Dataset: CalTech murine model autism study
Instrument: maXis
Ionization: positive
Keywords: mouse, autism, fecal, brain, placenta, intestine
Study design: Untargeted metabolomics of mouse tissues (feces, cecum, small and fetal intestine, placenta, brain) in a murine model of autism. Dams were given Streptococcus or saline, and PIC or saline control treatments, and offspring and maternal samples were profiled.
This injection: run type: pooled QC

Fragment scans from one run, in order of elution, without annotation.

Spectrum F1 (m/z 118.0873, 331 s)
(94.943, 7),(118.086, 100)

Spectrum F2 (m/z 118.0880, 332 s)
(76.936, 6),(118.088, 100)

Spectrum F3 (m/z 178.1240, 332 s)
(110.097, 7),(119.054, 18),(121.069, 5),(125.966, 6),(132.960, 6),(135.927, 6),(158.096, 6),(158.958, 9),(159.007, 10),(178.125, 100)

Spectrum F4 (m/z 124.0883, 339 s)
(97.031, 23),(115.947, 13),(124.091, 100)

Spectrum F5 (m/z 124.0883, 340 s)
(79.059, 40),(84.079, 18),(91.026, 37),(113.965, 16),(124.088, 100)

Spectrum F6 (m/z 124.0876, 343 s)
(97.993, 10),(106.077, 12),(124.088, 100)

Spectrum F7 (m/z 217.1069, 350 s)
(129.072, 10),(133.930, 28),(135.935, 8),(150.972, 9),(153.941, 12),(171.981, 7),(173.097, 11),(176.959, 5),(198.062, 9),(213.007, 7),(217.107, 100)

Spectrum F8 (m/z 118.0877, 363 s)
(104.019, 7),(112.953, 7),(118.087, 100)

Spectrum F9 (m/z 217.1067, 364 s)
(133.927, 14),(135.925, 9),(152.940, 13),(175.960, 12),(176.952, 10),(177.110, 5),(177.961, 7),(182.003, 6),(192.135, 11),(194.985, 8),(198.191, 10),(210.921, 13),(217.109, 100)

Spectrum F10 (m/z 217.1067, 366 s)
(133.927, 8),(135.912, 7),(151.990, 6),(158.025, 22),(169.959, 8),(170.966, 6),(174.963, 10),(217.107, 100)

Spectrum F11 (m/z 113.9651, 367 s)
(90.950, 26),(99.004, 62),(100.944, 34),(102.013, 50),(113.965, 100)

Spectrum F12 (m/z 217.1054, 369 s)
(80.925, 6),(80.949, 8),(133.923, 7),(151.978, 6),(154.892, 8),(157.971, 6),(174.964, 10),(192.953, 6),(193.056, 5),(193.911, 7),(195.019, 7),(197.014, 7),(208.104, 11),(217.105, 100)
